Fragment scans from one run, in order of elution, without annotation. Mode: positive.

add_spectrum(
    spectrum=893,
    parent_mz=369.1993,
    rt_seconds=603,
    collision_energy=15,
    ions=[
    (164.923,50),
    (173.096,53),
    (178.074,37),
    (184.882,59),
    (184.887,60),
    (249.093,58),
    (287.086,100),
    (315.119,50),
    (323.167,39),
    (330.170,90),
    (356.055,45)
]
)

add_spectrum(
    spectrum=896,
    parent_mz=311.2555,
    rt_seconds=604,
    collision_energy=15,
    ions=[
    (103.129,68),
    (111.876,61),
    (115.922,54),
    (117.870,66),
    (144.098,71),
    (148.998,78),
    (156.178,63),
    (168.115,100),
    (170.178,63),
    (177.105,59),
    (187.033,78),
    (188.816,78),
    (196.097,54),
    (197.104,56),
    (200.047,54),
    (208.194,71),
    (209.107,76),
    (217.867,56),
    (220.114,54),
    (221.090,73),
    (226.738,56),
    (229.961,71),
    (248.792,73),
    (253.053,80),
    (260.792,56),
    (267.775,63),
    (287.148,56),
    (288.751,71)
]
)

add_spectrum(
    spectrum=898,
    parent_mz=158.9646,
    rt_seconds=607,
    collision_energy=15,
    ions=[
    (116.048,100),
    (142.064,94)
]
)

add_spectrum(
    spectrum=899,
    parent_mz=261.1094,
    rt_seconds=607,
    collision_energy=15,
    ions=[
    (113.084,100),
    (121.074,59),
    (132.082,47),
    (143.053,44),
    (144.050,50),
    (146.905,56),
    (161.107,47),
    (191.101,50),
    (207.105,72),
    (243.138,63),
    (244.017,63),
    (249.130,53)
]
)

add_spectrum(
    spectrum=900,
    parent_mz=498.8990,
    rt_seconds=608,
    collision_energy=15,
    ions=[
    (158.030,67),
    (158.965,100),
    (180.897,26),
    (184.895,45),
    (194.085,29),
    (226.948,23),
    (227.160,32),
    (244.891,38),
    (316.727,29),
    (349.037,33),
    (371.160,30)
]
)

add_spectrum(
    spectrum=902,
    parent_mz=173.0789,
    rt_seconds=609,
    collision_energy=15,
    ions=[
    (103.093,47),
    (108.031,50),
    (110.950,59),
    (123.941,78),
    (125.904,47),
    (127.057,47),
    (131.069,100),
    (133.077,44),
    (133.932,75),
    (144.082,84),
    (145.079,59),
    (157.046,50),
    (158.099,50),
    (159.066,84),
    (163.071,84),
    (166.099,81),
    (170.932,84),
    (173.082,53)
]
)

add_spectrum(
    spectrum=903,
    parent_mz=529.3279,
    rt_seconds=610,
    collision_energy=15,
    ions=[
    (138.149,50),
    (184.893,80),
    (216.072,46),
    (271.120,56),
    (278.137,62),
    (293.291,58),
    (310.109,58),
    (327.925,42),
    (331.254,30),
    (335.722,44),
    (339.057,42),
    (369.049,68),
    (399.100,44),
    (413.161,58),
    (424.727,42),
    (431.866,42),
    (442.944,46),
    (463.437,36),
    (470.671,40),
    (470.791,34),
    (485.339,44),
    (485.951,72),
    (499.270,100),
    (507.971,66),
    (508.016,36),
    (513.600,92),
    (524.131,68),
    (529.320,72)
]
)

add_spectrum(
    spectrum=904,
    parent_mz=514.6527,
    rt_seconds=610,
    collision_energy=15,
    ions=[
    (175.033,28),
    (184.890,100),
    (196.045,26),
    (220.029,37),
    (240.851,27),
    (245.114,29),
    (246.879,21),
    (261.160,24),
    (275.953,41),
    (328.676,19),
    (344.931,18),
    (361.218,19),
    (368.955,21),
    (431.017,19),
    (446.201,28),
    (456.784,31),
    (468.460,38),
    (481.943,19),
    (495.368,26),
    (514.650,55)
]
)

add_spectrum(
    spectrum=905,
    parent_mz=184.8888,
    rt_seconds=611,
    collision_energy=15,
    ions=[
    (117.059,49),
    (156.071,100),
    (157.076,66)
]
)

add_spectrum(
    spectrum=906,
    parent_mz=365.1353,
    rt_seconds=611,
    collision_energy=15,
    ions=[
    (112.106,39),
    (186.887,39),
    (203.220,42),
    (226.163,49),
    (281.889,28),
    (287.876,26),
    (291.218,26),
    (305.136,44),
    (365.137,100)
]
)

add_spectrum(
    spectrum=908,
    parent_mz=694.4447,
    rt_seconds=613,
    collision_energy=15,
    ions=[
    (218.922,2),
    (228.280,2),
    (248.959,2),
    (251.199,3),
    (256.231,2),
    (285.842,2),
    (311.285,2),
    (311.295,4),
    (323.267,3),
    (328.741,2),
    (371.943,2),
    (395.891,2),
    (402.152,2),
    (412.047,3),
    (416.075,2),
    (437.319,2),
    (458.949,3),
    (461.963,2),
    (475.052,2),
    (499.447,2),
    (550.758,2),
    (596.337,2),
    (617.335,3),
    (632.407,2),
    (652.617,3),
    (659.969,2),
    (671.109,2),
    (694.446,100)
]
)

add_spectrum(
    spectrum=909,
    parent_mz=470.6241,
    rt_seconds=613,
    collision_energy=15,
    ions=[
    (107.076,27),
    (144.968,26),
    (151.941,37),
    (155.060,51),
    (157.951,36),
    (177.212,33),
    (190.126,90),
    (195.992,26),
    (198.811,35),
    (259.235,32),
    (285.980,30),
    (287.916,49),
    (296.075,23),
    (315.069,41),
    (375.171,23),
    (380.452,23),
    (383.732,26),
    (388.849,21),
    (404.746,28),
    (405.384,33),
    (411.163,25),
    (431.476,33),
    (433.248,36),
    (434.135,100),
    (442.081,32),
    (452.038,26),
    (461.193,22),
    (463.750,53)
]
)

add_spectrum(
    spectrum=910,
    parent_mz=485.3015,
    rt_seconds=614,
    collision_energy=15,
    ions=[
    (117.093,51),
    (156.934,62),
    (176.027,41),
    (196.973,54),
    (215.071,43),
    (217.082,54),
    (266.873,65),
    (275.112,41),
    (283.857,100),
    (309.359,43),
    (309.857,59),
    (318.765,43),
    (324.047,84),
    (336.203,43),
    (369.113,84),
    (374.437,38),
    (384.459,73),
    (386.028,38),
    (387.951,51),
    (431.691,38),
    (462.184,41),
    (467.425,76),
    (477.821,81)
]
)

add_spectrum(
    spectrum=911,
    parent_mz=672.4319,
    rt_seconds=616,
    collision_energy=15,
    ions=[
    (144.926,19),
    (218.999,38),
    (343.135,20),
    (391.228,33),
    (398.012,22),
    (401.086,24),
    (403.810,28),
    (403.933,22),
    (470.156,18),
    (490.805,22),
    (514.850,24),
    (567.383,23),
    (578.403,29),
    (588.658,23),
    (624.772,19),
    (653.612,32),
    (656.420,32),
    (656.437,20),
    (672.434,100)
]
)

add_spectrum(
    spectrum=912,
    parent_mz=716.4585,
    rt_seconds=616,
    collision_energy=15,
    ions=[
    (106.952,34),
    (200.859,30),
    (240.008,55),
    (315.226,60),
    (334.860,24),
    (345.200,34),
    (349.430,22),
    (397.044,22),
    (398.884,100),
    (405.815,24),
    (406.895,27),
    (428.109,28),
    (447.899,31),
    (454.210,58),
    (488.846,27),
    (512.818,27),
    (514.799,21),
    (538.818,43),
    (716.452,48)
]
)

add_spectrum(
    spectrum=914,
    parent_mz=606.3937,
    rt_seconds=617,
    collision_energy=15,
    ions=[
    (119.849,2),
    (166.834,3),
    (179.905,2),
    (184.888,2),
    (224.213,2),
    (227.235,2),
    (232.814,3),
    (248.305,2),
    (291.685,2),
    (304.966,3),
    (311.237,2),
    (345.745,2),
    (351.010,2),
    (356.939,3),
    (382.799,3),
    (386.305,3),
    (389.250,2),
    (407.465,2),
    (422.140,2),
    (430.673,2),
    (462.798,2),
    (506.446,2),
    (515.724,2),
    (518.567,2),
    (530.265,2),
    (536.751,4),
    (569.733,2),
    (606.394,100)
]
)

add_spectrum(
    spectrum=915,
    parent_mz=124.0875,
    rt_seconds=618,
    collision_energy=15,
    ions=[
    (124.088,100),
    (124.220,39)
]
)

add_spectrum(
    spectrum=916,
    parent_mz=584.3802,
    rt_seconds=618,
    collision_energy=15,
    ions=[
    (228.165,2),
    (243.890,2),
    (264.110,2),
    (290.853,2),
    (309.356,1),
    (316.229,1),
    (318.274,2),
    (355.368,2),
    (362.034,1),
    (385.330,3),
    (394.852,1),
    (440.832,1),
    (446.772,1),
    (448.793,3),
    (464.395,2),
    (468.988,1),
    (473.524,2),
    (499.237,2),
    (499.703,2),
    (500.118,2),
    (519.880,3),
    (524.375,2),
    (540.228,4),
    (542.747,2),
    (548.459,2),
    (555.789,2),
    (569.447,2),
    (584.379,100)
]
)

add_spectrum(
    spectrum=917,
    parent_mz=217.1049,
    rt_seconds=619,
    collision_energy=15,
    ions=[
    (110.037,76),
    (132.072,100),
    (144.079,61),
    (148.060,43),
    (151.065,30),
    (172.114,74),
    (173.008,33),
    (175.104,33),
    (177.050,37),
    (217.102,50)
]
)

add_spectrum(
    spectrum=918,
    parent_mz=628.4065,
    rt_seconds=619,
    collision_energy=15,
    ions=[
    (158.031,64),
    (173.083,60),
    (200.860,55),
    (210.997,57),
    (242.851,32),
    (244.891,40),
    (259.124,32),
    (268.003,49),
    (306.857,53),
    (330.895,49),
    (344.843,40),
    (372.215,64),
    (383.754,100),
    (445.237,30),
    (462.758,40),
    (501.001,72),
    (546.030,32),
    (562.874,81),
    (564.268,47),
    (584.530,43),
    (625.716,45)
]
)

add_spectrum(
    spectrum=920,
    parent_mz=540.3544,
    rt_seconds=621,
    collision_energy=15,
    ions=[
    (110.039,3),
    (121.104,4),
    (133.086,3),
    (178.812,4),
    (184.891,4),
    (209.854,3),
    (226.794,4),
    (257.766,5),
    (284.341,4),
    (297.129,3),
    (311.113,4),
    (328.829,3),
    (355.002,3),
    (367.185,4),
    (371.408,3),
    (378.748,3),
    (395.804,4),
    (411.970,4),
    (431.138,6),
    (455.188,6),
    (467.194,5),
    (468.700,4),
    (477.920,3),
    (481.562,4),
    (485.860,4),
    (492.462,3),
    (493.828,5),
    (540.355,100)
]
)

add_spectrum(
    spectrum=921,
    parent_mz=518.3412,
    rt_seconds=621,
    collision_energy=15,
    ions=[
    (125.911,1),
    (131.951,1),
    (151.099,3),
    (158.200,2),
    (189.051,2),
    (200.954,2),
    (217.063,2),
    (244.892,2),
    (261.054,2),
    (264.796,2),
    (286.867,2),
    (290.183,3),
    (293.857,2),
    (295.031,2),
    (305.374,2),
    (308.300,4),
    (389.163,3),
    (392.670,3),
    (417.727,2),
    (428.012,2),
    (444.129,3),
    (452.385,1),
    (470.400,2),
    (476.749,2),
    (494.784,2),
    (503.469,3),
    (508.059,3),
    (518.341,100)
]
)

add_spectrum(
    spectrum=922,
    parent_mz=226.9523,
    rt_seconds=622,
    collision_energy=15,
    ions=[
    (107.066,38),
    (119.072,38),
    (134.095,60),
    (135.088,50),
    (148.086,38),
    (155.136,35),
    (159.067,58),
    (163.044,40),
    (171.093,70),
    (187.123,100),
    (222.768,73)
]
)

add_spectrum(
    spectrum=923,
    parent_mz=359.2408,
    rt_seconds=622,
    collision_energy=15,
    ions=[
    (166.155,6),
    (184.889,5),
    (224.025,6),
    (248.025,12),
    (256.217,5),
    (260.083,4),
    (287.825,8),
    (301.140,6),
    (304.280,4),
    (333.654,4),
    (344.846,4),
    (359.240,100)
]
)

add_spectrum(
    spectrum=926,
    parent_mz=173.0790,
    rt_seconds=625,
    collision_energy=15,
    ions=[
    (100.036,100),
    (111.073,27),
    (118.098,33),
    (149.932,29),
    (150.186,40),
    (155.137,53),
    (158.099,55),
    (159.081,25),
    (160.163,31),
    (163.015,44),
    (165.175,49),
    (170.920,35),
    (171.087,36)
]
)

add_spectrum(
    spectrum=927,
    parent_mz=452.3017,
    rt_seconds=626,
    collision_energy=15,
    ions=[
    (111.931,52),
    (144.893,38),
    (182.895,28),
    (193.048,47),
    (233.882,30),
    (253.012,38),
    (284.078,22),
    (308.882,44),
    (312.908,22),
    (317.702,31),
    (321.703,45),
    (350.724,42),
    (360.887,27),
    (372.694,61),
    (386.830,23),
    (391.451,48),
    (409.177,97),
    (413.266,97),
    (414.274,100),
    (437.062,36),
    (437.167,25),
    (440.507,41),
    (444.133,23),
    (445.107,27)
]
)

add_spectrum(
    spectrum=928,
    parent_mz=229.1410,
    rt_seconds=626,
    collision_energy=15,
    ions=[
    (105.074,31),
    (110.090,28),
    (120.080,37),
    (147.094,48),
    (148.087,59),
    (148.095,44),
    (148.116,35),
    (150.083,33),
    (158.096,37),
    (171.100,26),
    (177.162,30),
    (189.114,35),
    (201.091,44),
    (229.145,100)
]
)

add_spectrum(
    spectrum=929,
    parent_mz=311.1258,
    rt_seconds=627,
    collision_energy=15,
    ions=[
    (165.907,48),
    (177.117,52),
    (203.917,48),
    (212.119,100),
    (221.156,58),
    (235.793,48),
    (274.155,97)
]
)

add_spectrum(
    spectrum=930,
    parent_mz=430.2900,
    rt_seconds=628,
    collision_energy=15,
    ions=[
    (158.964,100),
    (159.969,38),
    (176.110,30),
    (281.161,27),
    (284.271,44),
    (324.043,23),
    (403.134,19),
    (425.281,24)
]
)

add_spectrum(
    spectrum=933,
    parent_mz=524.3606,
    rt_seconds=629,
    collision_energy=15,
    ions=[
    (160.940,46),
    (176.147,33),
    (185.026,29),
    (185.891,38),
    (186.129,25),
    (200.969,24),
    (202.206,24),
    (207.762,39),
    (251.242,23),
    (257.225,57),
    (292.881,25),
    (335.777,23),
    (372.841,41),
    (378.850,37),
    (389.935,32),
    (407.939,30),
    (411.679,46),
    (413.358,28),
    (441.298,48),
    (452.764,24),
    (463.853,42),
    (474.514,29),
    (478.133,32),
    (490.858,44),
    (494.385,52),
    (497.289,61),
    (504.463,34),
    (524.358,100)
]
)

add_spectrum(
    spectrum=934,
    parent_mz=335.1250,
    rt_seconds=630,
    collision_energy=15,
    ions=[
    (123.981,77),
    (124.088,61),
    (186.100,48),
    (198.115,100),
    (203.066,58),
    (259.173,48),
    (302.188,100),
    (308.102,100),
    (320.016,65),
    (321.930,87)
]
)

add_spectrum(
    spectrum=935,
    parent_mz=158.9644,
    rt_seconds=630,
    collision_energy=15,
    ions=[
    (128.059,96),
    (134.099,100),
    (136.086,65),
    (144.083,83),
    (147.091,87)
]
)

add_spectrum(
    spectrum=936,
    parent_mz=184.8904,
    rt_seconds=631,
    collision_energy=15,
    ions=[
    (156.082,46),
    (157.087,49),
    (167.073,85),
    (172.101,100)
]
)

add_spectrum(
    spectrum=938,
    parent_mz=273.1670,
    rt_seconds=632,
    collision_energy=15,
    ions=[
    (100.916,42),
    (115.871,26),
    (116.888,28),
    (123.860,49),
    (123.989,35),
    (124.835,62),
    (125.899,34),
    (125.918,45),
    (157.177,35),
    (165.818,29),
    (167.053,25),
    (180.083,28),
    (196.088,35),
    (204.868,40),
    (213.212,32),
    (216.971,38),
    (217.169,29),
    (227.161,37),
    (229.829,32),
    (233.009,42),
    (233.105,38),
    (234.197,29),
    (246.063,28),
    (262.773,29),
    (263.310,31),
    (269.896,43),
    (270.962,31),
    (273.168,100)
]
)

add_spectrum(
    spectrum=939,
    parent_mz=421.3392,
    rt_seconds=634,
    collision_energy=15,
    ions=[
    (158.964,41),
    (200.862,35),
    (237.012,20),
    (321.149,100),
    (421.339,23)
]
)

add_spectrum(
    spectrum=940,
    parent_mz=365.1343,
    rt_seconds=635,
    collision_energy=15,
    ions=[
    (106.039,100),
    (187.002,61),
    (194.017,91),
    (224.900,65),
    (228.062,100)
]
)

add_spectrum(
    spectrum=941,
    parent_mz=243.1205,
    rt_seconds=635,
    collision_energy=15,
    ions=[
    (124.087,50),
    (145.065,100),
    (163.131,32),
    (170.094,34),
    (186.068,34),
    (202.109,52),
    (218.143,34),
    (226.156,41)
]
)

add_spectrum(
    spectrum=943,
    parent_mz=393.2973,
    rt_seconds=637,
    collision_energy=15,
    ions=[
    (137.090,24),
    (156.846,13),
    (157.064,14),
    (180.880,15),
    (193.866,21),
    (199.108,25),
    (212.142,17),
    (218.266,12),
    (262.833,13),
    (266.113,15),
    (272.288,17),
    (297.967,17),
    (312.314,16),
    (313.167,12),
    (327.794,15),
    (330.176,14),
    (346.656,15),
    (349.200,12),
    (354.262,15),
    (365.915,19),
    (365.929,20),
    (367.883,15),
    (378.904,13),
    (380.907,13),
    (383.824,16),
    (385.683,16),
    (388.159,15),
    (393.293,100)
]
)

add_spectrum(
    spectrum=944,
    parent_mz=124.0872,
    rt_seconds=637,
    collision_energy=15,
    ions=[
    (107.061,74),
    (108.736,45),
    (109.195,41),
    (124.089,100)
]
)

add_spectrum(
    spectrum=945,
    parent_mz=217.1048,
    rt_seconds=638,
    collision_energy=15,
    ions=[
    (118.065,40),
    (131.061,51),
    (160.114,100),
    (175.029,39),
    (189.055,59),
    (191.147,39),
    (202.079,37),
    (203.141,100)
]
)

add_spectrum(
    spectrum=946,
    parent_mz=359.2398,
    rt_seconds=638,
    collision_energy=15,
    ions=[
    (104.011,5),
    (133.048,8),
    (150.093,7),
    (234.940,7),
    (255.720,8),
    (258.001,7),
    (281.146,8),
    (313.210,5),
    (330.285,14),
    (359.236,100)
]
)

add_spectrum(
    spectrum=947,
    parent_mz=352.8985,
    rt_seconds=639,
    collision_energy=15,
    ions=[
    (148.087,100),
    (172.085,83),
    (197.074,87),
    (269.140,61),
    (294.164,87),
    (301.114,70)
]
)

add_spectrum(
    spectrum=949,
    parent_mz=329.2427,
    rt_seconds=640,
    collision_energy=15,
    ions=[
    (109.996,41),
    (126.936,44),
    (130.045,45),
    (147.104,35),
    (183.950,100),
    (184.986,56),
    (185.044,33),
    (185.061,35),
    (191.136,51),
    (195.029,47),
    (211.961,41),
    (218.253,51),
    (218.935,51),
    (227.849,76),
    (241.159,62),
    (247.158,40),
    (256.108,35),
    (268.211,38),
    (274.714,35),
    (278.147,55),
    (279.193,60),
    (285.193,51),
    (287.162,40),
    (291.950,76),
    (292.201,36),
    (299.702,38),
    (310.352,35),
    (324.149,35)
]
)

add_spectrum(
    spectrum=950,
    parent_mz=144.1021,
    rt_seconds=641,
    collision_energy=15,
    ions=[
    (104.047,41),
    (106.052,73),
    (117.055,88),
    (117.067,71),
    (120.055,50),
    (142.062,82),
    (144.100,100)
]
)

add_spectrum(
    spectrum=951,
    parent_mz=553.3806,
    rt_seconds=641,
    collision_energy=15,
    ions=[
    (196.981,5),
    (216.970,7),
    (231.096,4),
    (281.338,6),
    (293.174,3),
    (313.812,7),
    (394.113,6),
    (434.220,4),
    (448.666,5),
    (500.012,7),
    (511.907,5),
    (529.967,7),
    (553.379,100)
]
)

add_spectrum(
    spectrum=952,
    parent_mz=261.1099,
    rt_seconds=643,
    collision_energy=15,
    ions=[
    (105.070,33),
    (119.088,40),
    (147.082,60),
    (165.043,78),
    (172.112,58),
    (190.162,100),
    (199.233,36),
    (201.113,38),
    (219.124,31),
    (234.114,33),
    (244.106,51)
]
)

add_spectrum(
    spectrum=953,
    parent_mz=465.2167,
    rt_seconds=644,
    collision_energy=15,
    ions=[
    (168.984,56),
    (175.952,100),
    (210.084,78),
    (271.054,69),
    (329.241,56),
    (380.342,47),
    (446.358,44),
    (465.221,81)
]
)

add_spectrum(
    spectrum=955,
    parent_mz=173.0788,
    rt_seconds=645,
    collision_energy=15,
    ions=[
    (102.078,48),
    (113.030,50),
    (120.032,100),
    (120.992,47),
    (134.077,48),
    (134.945,45),
    (136.086,48),
    (144.081,87),
    (144.186,35),
    (150.026,50),
    (152.141,42),
    (154.840,40),
    (159.103,45),
    (160.106,35),
    (168.811,45),
    (170.903,35)
]
)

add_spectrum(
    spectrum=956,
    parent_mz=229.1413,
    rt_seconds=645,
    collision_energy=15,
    ions=[
    (138.896,75),
    (144.082,36),
    (145.089,100),
    (149.086,57),
    (157.821,30),
    (173.120,70),
    (174.099,37),
    (174.122,43),
    (188.139,28),
    (189.112,32),
    (229.138,57)
]
)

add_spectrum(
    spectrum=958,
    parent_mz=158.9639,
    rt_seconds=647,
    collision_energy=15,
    ions=[
    (104.052,67),
    (115.051,40),
    (119.074,42),
    (134.074,53),
    (142.070,67),
    (143.074,100),
    (146.069,35),
    (153.045,43),
    (157.090,44)
]
)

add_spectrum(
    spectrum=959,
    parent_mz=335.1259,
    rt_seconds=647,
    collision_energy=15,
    ions=[
    (121.163,59),
    (182.095,82),
    (196.086,100),
    (264.823,75),
    (270.031,61),
    (277.138,71),
    (290.099,79),
    (319.227,54)
]
)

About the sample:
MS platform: Waters SYNAPT G2-S
